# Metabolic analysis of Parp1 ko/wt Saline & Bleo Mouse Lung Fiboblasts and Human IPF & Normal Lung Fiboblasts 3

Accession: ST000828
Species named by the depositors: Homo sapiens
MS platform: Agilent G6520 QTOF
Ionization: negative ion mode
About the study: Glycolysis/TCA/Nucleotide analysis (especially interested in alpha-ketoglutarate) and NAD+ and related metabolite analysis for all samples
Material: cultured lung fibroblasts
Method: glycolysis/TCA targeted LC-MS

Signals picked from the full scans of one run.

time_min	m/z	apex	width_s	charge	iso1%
10.55	470.252	5.6e2	18	-	-
10.57	327.015	8.5e2	17	-	-
10.57	267.076	8.4e2	17	-	-
10.57	174.991	7.7e2	22	-	-
10.57	417.069	6.1e2	23	-	-
10.57	969.000	5.6e2	7	-	-
10.58	104.034	6.6e2	17	-	-
10.58	276.048	6.4e2	19	-	-
10.60	345.085	1.1e3	10	-	-
10.60	171.103	7.8e2	8	-	-
10.60	388.133	7.7e2	11	-	-
10.60	192.956	5.6e2	23	-	-
10.62	347.086	6.3e2	14	-	-
10.63	218.993	7.4e2	13	-	-
10.63	417.075	5.7e2	15	-	-
10.63	192.960	5.6e2	9	-	-
10.65	304.096	1.1e3	8	-	-
10.67	274.052	1.3e3	7	-	-
10.67	203.096	1.1e3	5	-	-
10.67	129.049	1.1e3	29	-	-
10.67	364.912	8.2e2	9	-	-
10.67	173.090	7.7e2	12	-	-
10.68	208.935	1.0e3	9	-	-
10.68	114.052	7.0e2	10	-	-
10.70	1005.971	1.6e3	59	1	28
10.70	984.001	1.5e3	35	-	-
10.70	286.935	8.2e2	7	-	-
10.70	242.176	7.5e2	7	-	-
10.70	402.964	7.3e2	4	-	-
10.70	884.006	6.9e2	22	-	-
10.70	357.932	6.9e2	18	-	-
10.70	323.100	6.5e2	5	-	-
10.70	796.025	5.7e2	9	-	-
10.72	280.977	1.4e3	7	-	-
10.72	192.035	1.3e3	23	-	-
10.72	271.154	7.3e2	7	-	-
10.75	780.031	1.1e3	5	-	-
10.77	910.027	1.4e3	15	-	-
10.77	212.020	1.4e3	20	-	-
10.77	693.970	7.8e2	84	-	-
10.77	897.013	7.4e2	9	-	-
10.77	709.940	6.8e2	36	-	-
10.77	994.027	5.9e2	45	-	-
10.78	419.086	1.2e3	14	-	-
10.78	171.101	7.4e2	8	-	-
10.78	218.997	7.0e2	9	-	-
10.78	158.079	6.9e2	19	-	-
10.78	287.984	5.9e2	12	-	-
10.80	89.024	1.6e3	15	-	-
10.80	146.980	1.2e3	15	-	-
10.80	405.068	9.8e2	20	-	-
10.80	272.004	7.1e2	13	-	-
10.82	194.993	5.7e2	7	-	-
10.83	288.986	1.5e3	11	-	-
10.83	146.983	1.1e3	16	-	-
10.83	189.005	6.3e2	19	-	-
10.85	253.216	9.8e2	35	-	-
10.85	164.037	7.0e2	20	-	-
10.87	192.999	7.4e2	6	-	-
10.88	204.088	1.5e3	11	-	-
10.88	136.891	1.2e3	87	-	-
10.88	241.215	1.2e3	19	-	-
10.90	399.188	8.9e2	18	-	-
10.92	435.161	5.6e2	11	-	-
10.97	193.052	1.3e3	31	-	-
10.97	208.933	6.7e2	8	-	-
10.97	215.044	5.8e2	8	-	-
10.98	203.018	1.2e3	16	-	-
10.98	135.894	5.8e2	22	-	-
11.00	195.809	7.1e2	29	-	-
11.00	269.246	6.9e2	33	-	-
11.00	345.085	6.7e2	10	-	-
11.00	154.945	6.6e2	27	-	-
11.02	171.137	1.1e3	22	-	-
11.02	248.046	9.8e2	9	-	-
11.02	252.086	7.6e2	10	-	-
11.03	160.061	1.5e3	15	-	-
11.03	126.019	1.1e3	11	-	-
11.07	227.203	9.4e2	7	-	-
11.07	113.031	7.9e2	10	-	-
11.08	321.082	7.9e2	15	-	-
11.08	142.019	7.4e2	17	-	-
11.08	263.054	7.1e2	10	-	-
11.10	438.160	1.6e3	20	1	36
11.10	983.996	1.3e3	22	-	-
11.10	176.043	1.1e3	29	-	-
11.10	452.175	9.6e2	8	-	-
11.10	299.000	9.6e2	12	-	-
11.10	305.020	6.9e2	31	-	-
11.10	1008.007	6.4e2	8	-	-
11.10	278.065	5.7e2	13	-	-
11.12	216.088	8.1e2	15	-	-
11.13	241.216	1.4e3	95	-	-
11.13	276.059	1.0e3	15	-	-
11.13	208.935	7.2e2	16	-	-
11.13	253.217	7.2e2	42	-	-
11.13	168.078	6.0e2	18	-	-
11.15	88.040	1.4e3	21	-	-
11.15	445.203	7.1e2	13	-	-
11.17	193.055	9.8e2	12	-	-
11.17	235.178	7.0e2	31	-	-
11.18	728.994	6.6e2	30	-	-
11.18	311.168	6.1e2	13	-	-
11.20	174.991	7.1e2	46	-	-
11.20	199.168	5.6e2	54	-	-
11.23	496.267	8.6e2	14	-	-
11.25	187.992	1.1e3	10	-	-
11.27	130.041	1.3e3	17	-	-
11.27	129.089	1.1e3	24	-	-
11.27	208.069	6.4e2	8	-	-
11.27	144.063	6.4e2	11	-	-
11.27	143.071	6.0e2	7	-	-
11.27	882.029	5.8e2	6	-	-
11.28	279.060	1.3e3	11	-	-
11.28	257.077	1.3e3	15	-	-
11.28	201.968	6.6e2	12	-	-
11.30	426.160	1.4e3	27	-	-
11.32	341.109	7.4e2	11	-	-
11.32	296.084	6.1e2	12	-	-
11.35	227.200	9.9e2	62	-	-
11.35	302.001	8.3e2	15	-	-
11.37	197.806	8.7e2	62	-	-
11.37	158.124	5.7e2	19	-	-
11.38	152.997	6.4e2	11	-	-
11.38	383.112	5.9e2	10	-	-
11.42	176.049	1.6e3	31	-	-
11.42	130.086	1.3e3	90	-	-
11.42	171.139	9.9e2	10	-	-
11.43	185.023	1.0e3	12	-	-
11.45	173.057	1.6e3	16	-	-
11.45	285.100	1.4e3	61	-	-
11.45	269.243	6.8e2	5	-	-
11.47	129.090	8.2e2	39	-	-
11.48	171.099	8.9e2	21	-	-
11.52	192.956	5.9e2	12	-	-
11.53	1063.016	5.7e2	25	-	-
11.55	284.266	1.3e3	101	-	-
11.55	982.316	6.7e2	7	-	-
11.57	171.101	1.0e3	33	-	-
11.57	142.023	6.6e2	16	-	-
11.57	263.050	6.1e2	12	-	-
11.58	193.047	1.2e3	19	-	-
11.58	203.065	1.0e3	22	-	-
11.58	195.810	6.5e2	34	-	-
11.62	248.043	1.0e3	19	-	-
11.65	131.046	7.6e2	12	-	-
11.67	274.050	9.6e2	20	-	-
11.67	856.987	6.3e2	12	-	-
11.67	307.115	6.3e2	11	-	-
11.68	305.024	9.3e2	14	-	-
11.70	210.931	8.2e2	17	-	-
11.70	130.047	7.1e2	8	-	-
11.72	130.087	1.2e3	8	-	-
11.72	1008.007	6.6e2	30	-	-
11.73	177.038	5.8e2	8	-	-
11.75	235.177	8.4e2	5	-	-
11.77	196.071	7.8e2	18	-	-
11.80	249.991	5.7e2	8	-	-
11.82	232.923	1.6e3	76	-	-
11.82	208.934	1.3e3	40	-	-
11.83	130.050	9.0e2	19	-	-
11.83	299.008	8.4e2	15	-	-
11.83	199.167	5.6e2	29	-	-
11.85	146.052	6.8e2	16	-	-
11.87	286.911	1.2e3	17	-	-
11.88	121.032	1.2e3	59	-	-
11.88	150.886	5.9e2	23	-	-
11.90	285.099	1.3e3	8	-	-
11.92	131.045	7.4e2	38	-	-
11.93	171.137	1.1e3	42	-	-
11.95	268.800	9.1e2	45	-	-
11.95	176.042	8.7e2	8	-	-
11.95	235.183	6.9e2	11	-	-
11.97	174.988	6.9e2	9	-	-
11.97	177.037	5.8e2	9	-	-
11.98	206.068	8.7e2	17	-	-
11.98	152.882	7.2e2	51	-	-
11.98	270.795	5.7e2	31	-	-
12.00	143.022	6.0e2	6	-	-
12.02	255.104	7.2e2	12	-	-
12.02	728.996	5.8e2	26	-	-
12.03	115.037	6.1e2	8	-	-
12.03	1063.016	5.9e2	15	-	-
12.05	127.001	7.0e2	21	-	-
12.05	171.026	6.4e2	21	-	-
12.05	1007.997	6.2e2	48	-	-
12.05	269.246	6.1e2	26	-	-
12.07	143.019	6.8e2	5	-	-
12.07	210.929	6.1e2	6	-	-
12.07	253.219	5.9e2	12	-	-
12.10	285.098	1.2e3	50	-	-
12.10	235.179	9.4e2	6	-	-
12.10	208.070	6.7e2	19	-	-
12.12	225.096	7.7e2	24	-	-
12.12	286.911	6.3e2	10	-	-
12.13	250.834	6.8e2	27	-	-
12.13	328.981	6.7e2	10	-	-
12.15	193.053	1.2e3	57	-	-
12.17	121.031	1.1e3	28	-	-
12.17	263.017	8.6e2	12	-	-
12.18	299.004	1.0e3	15	-	-
12.22	258.847	1.0e3	11	-	-
12.22	959.977	9.0e2	5	-	-
12.27	235.176	6.6e2	22	-	-
12.27	322.965	5.9e2	16	-	-
12.27	203.021	5.6e2	9	-	-
12.27	129.052	5.6e2	42	-	-
12.28	249.032	1.3e3	10	-	-
12.28	286.906	7.1e2	11	-	-
12.28	364.885	5.8e2	13	-	-
12.30	263.013	9.8e2	9	-	-
12.30	231.059	9.0e2	8	-	-
12.30	402.970	6.6e2	14	-	-
12.32	200.886	6.7e2	7	-	-
12.32	1063.016	5.8e2	39	-	-
12.32	304.855	5.7e2	16	-	-
12.33	581.956	8.1e2	62	-	-
12.33	709.947	5.7e2	8	-	-
12.35	231.063	9.9e2	47	-	-
12.35	856.977	7.8e2	82	-	-
12.37	287.142	7.0e2	11	-	-
12.37	978.972	6.4e2	23	-	-
12.37	257.045	5.6e2	5	-	-
12.38	131.082	1.3e3	57	-	-
12.38	274.878	5.6e2	9	-	-
12.40	328.984	1.2e3	27	-	-
12.40	286.968	7.6e2	8	-	-
12.40	258.984	6.7e2	24	-	-
12.40	709.936	6.4e2	36	-	-
12.42	222.935	1.6e3	54	-	-
12.42	127.001	9.5e2	17	-	-
12.42	480.181	8.7e2	20	-	-
12.42	198.966	8.5e2	6	-	-
12.42	188.938	8.4e2	11	-	-
12.42	94.980	6.4e2	116	-	-
12.43	314.813	5.6e2	11	-	-
12.45	255.107	1.2e3	48	-	-
12.45	134.898	8.6e2	11	-	-
12.45	238.887	8.0e2	19	-	-
12.45	254.960	6.0e2	52	-	-
12.45	204.972	5.6e2	17	-	-
12.47	984.004	1.2e3	57	-	-
12.47	231.061	9.5e2	6	-	-
12.47	368.974	5.6e2	15	-	-
12.50	198.892	1.2e3	35	-	-
12.50	304.939	1.1e3	28	-	-
12.50	285.100	1.1e3	35	-	-
12.50	258.850	9.4e2	17	-	-
12.52	284.266	1.1e3	178	-	-
12.52	246.898	6.2e2	30	-	-
12.53	256.851	7.8e2	8	-	-
12.53	410.985	7.1e2	59	-	-
12.55	176.045	9.3e2	28	-	-
12.55	296.926	6.3e2	26	-	-
12.57	345.013	1.5e3	54	-	-
12.57	785.978	1.2e3	7	-	-
12.57	304.936	1.2e3	24	-	-
12.57	299.006	8.6e2	10	-	-
12.57	174.991	6.7e2	14	-	-
12.57	693.970	6.4e2	43	-	-
12.58	362.895	6.3e2	36	-	-
12.60	338.932	5.8e2	34	-	-
12.62	143.020	1.0e3	25	-	-
12.62	263.012	9.3e2	15	-	-
12.62	198.889	9.1e2	7	-	-
12.63	241.216	1.2e3	136	-	-
12.63	150.883	7.4e2	10	-	-
12.63	280.895	7.0e2	53	-	-
12.65	362.977	1.0e3	59	-	-
12.65	135.030	7.0e2	13	-	-
12.67	235.180	7.4e2	40	-	-
12.67	286.909	6.5e2	19	-	-
12.67	1005.982	6.3e2	10	-	-
12.68	94.924	1.6e3	89	-	-
12.68	728.992	7.1e2	45	-	-
12.70	281.247	9.8e2	14	-	-
12.70	268.800	6.9e2	17	-	-
12.70	444.975	6.1e2	37	-	-
12.73	143.023	8.3e2	7	-	-
12.73	116.070	7.0e2	12	-	-
12.75	198.971	9.9e2	61	-	-
12.77	249.029	1.5e3	6	-	-
12.77	280.975	1.4e3	67	-	-
12.77	328.982	1.1e3	28	-	-
12.80	261.059	1.1e3	20	-	-
12.80	320.970	1.0e3	22	-	-
12.82	171.136	1.3e3	76	-	-
12.82	258.846	1.0e3	15	-	-
12.82	386.941	7.5e2	49	-	-
12.83	258.984	5.8e2	20	-	-
12.85	304.935	8.3e2	7	-	-
12.85	253.216	7.3e2	104	-	-
12.87	130.088	1.0e3	9	-	-
12.87	198.890	8.5e2	9	-	-
12.87	286.907	7.9e2	9	-	-
12.88	181.007	1.4e3	8	-	-
12.90	249.035	1.1e3	10	-	-
12.90	258.849	1.0e3	11	-	-
12.90	208.932	9.6e2	23	-	-
12.90	121.033	6.7e2	8	-	-
12.90	485.197	6.0e2	27	-	-
12.92	255.104	7.6e2	15	-	-
12.92	322.969	5.6e2	32	-	-
12.93	281.248	9.3e2	36	-	-
12.93	1063.029	6.9e2	40	-	-
12.93	282.891	5.8e2	8	-	-
12.95	345.015	1.1e3	7	-	-
12.95	208.070	7.0e2	35	-	-
12.95	939.997	5.8e2	43	-	-
12.97	174.988	6.6e2	6	-	-
12.97	1008.002	6.2e2	20	-	-
13.00	143.023	7.0e2	28	-	-
13.02	263.019	7.2e2	9	-	-
13.03	256.850	1.0e3	64	-	-
13.03	171.101	9.1e2	59	-	-
13.03	136.934	6.2e2	37	-	-
13.05	232.925	1.5e3	9	-	-
13.05	984.005	1.1e3	23	-	-
13.07	308.100	1.3e3	10	-	-
13.08	308.098	1.4e3	37	-	-
13.08	316.807	7.6e2	12	-	-
13.10	204.967	6.1e2	22	-	-
13.13	856.986	8.5e2	16	-	-
13.13	263.012	8.0e2	16	-	-
13.15	255.106	6.1e2	10	-	-
13.15	199.168	5.7e2	34	-	-
13.17	286.907	9.2e2	16	-	-
13.17	316.804	6.5e2	32	-	-
13.18	198.967	8.5e2	10	-	-
13.20	268.803	6.0e2	6	-	-
13.23	257.046	5.7e2	28	-	-
13.25	141.124	1.1e3	46	-	-
13.28	258.846	8.8e2	18	-	-
13.28	136.891	7.0e2	31	-	-
13.28	158.082	6.6e2	35	-	-
13.28	345.009	6.5e2	7	-	-
13.30	325.017	5.9e2	6	-	-
13.32	116.072	8.2e2	80	-	-
13.32	909.052	5.7e2	40	-	-
13.35	274.129	1.2e3	9	-	-
13.35	1080.009	7.7e2	152	-	-
13.35	988.999	7.0e2	8	-	-
13.35	882.024	6.4e2	79	-	-
13.37	230.915	5.9e2	26	-	-
13.37	246.896	5.6e2	32	-	-
13.40	174.991	6.0e2	5	-	-
13.42	129.090	7.1e2	38	-	-
13.43	181.007	1.1e3	12	-	-
13.43	258.988	6.3e2	6	-	-
13.43	325.010	6.2e2	11	-	-
13.45	177.037	6.1e2	15	-	-
13.47	200.886	5.8e2	16	-	-
13.48	152.882	7.6e2	58	-	-
13.50	171.102	1.0e3	29	-	-
13.50	387.020	6.5e2	14	-	-
13.50	136.935	6.4e2	14	-	-
13.53	258.986	6.1e2	8	-	-
13.53	222.936	5.7e2	32	-	-
13.55	203.056	1.2e3	37	-	-
13.55	254.961	6.8e2	21	-	-
13.55	208.071	6.2e2	46	-	-
13.57	983.992	9.6e2	10	-	-
13.57	292.889	5.6e2	10	-	-
13.58	227.100	1.4e3	31	-	-
13.58	176.044	1.2e3	71	-	-
13.58	306.033	5.9e2	14	-	-
13.62	286.909	1.1e3	33	-	-
13.62	198.891	9.4e2	46	-	-
13.62	129.092	8.9e2	11	-	-
13.63	198.966	6.3e2	18	-	-
13.63	269.247	5.7e2	11	-	-
13.65	193.051	1.1e3	51	-	-
13.65	288.904	8.6e2	13	-	-
13.67	984.014	1.1e3	28	-	-
13.68	181.006	1.1e3	9	-	-
13.68	173.956	5.7e2	9	-	-
13.70	227.200	9.8e2	68	-	-
13.70	274.053	6.2e2	13	-	-
13.72	1063.020	6.4e2	70	-	-
13.73	181.008	8.5e2	33	-	-
13.75	581.957	9.1e2	96	-	-
13.75	311.168	5.8e2	25	-	-
13.75	978.976	5.6e2	46	-	-
13.78	283.066	1.2e3	10	-	-
13.78	281.246	9.9e2	61	-	-
13.78	197.807	6.1e2	17	-	-
13.78	387.023	5.7e2	10	-	-
13.80	261.059	1.5e3	30	-	-
13.80	176.043	9.8e2	8	-	-
13.80	136.891	8.9e2	60	-	-
13.80	254.959	7.7e2	6	-	-
13.83	198.890	8.0e2	15	-	-
13.83	121.033	7.5e2	4	-	-
13.87	285.100	1.1e3	71	-	-
13.87	146.100	6.9e2	28	-	-
13.87	1008.000	6.8e2	40	-	-
13.87	198.963	6.6e2	20	-	-
13.87	222.934	5.6e2	9	-	-
13.87	205.052	5.6e2	24	-	-
13.88	150.886	7.5e2	117	-	-
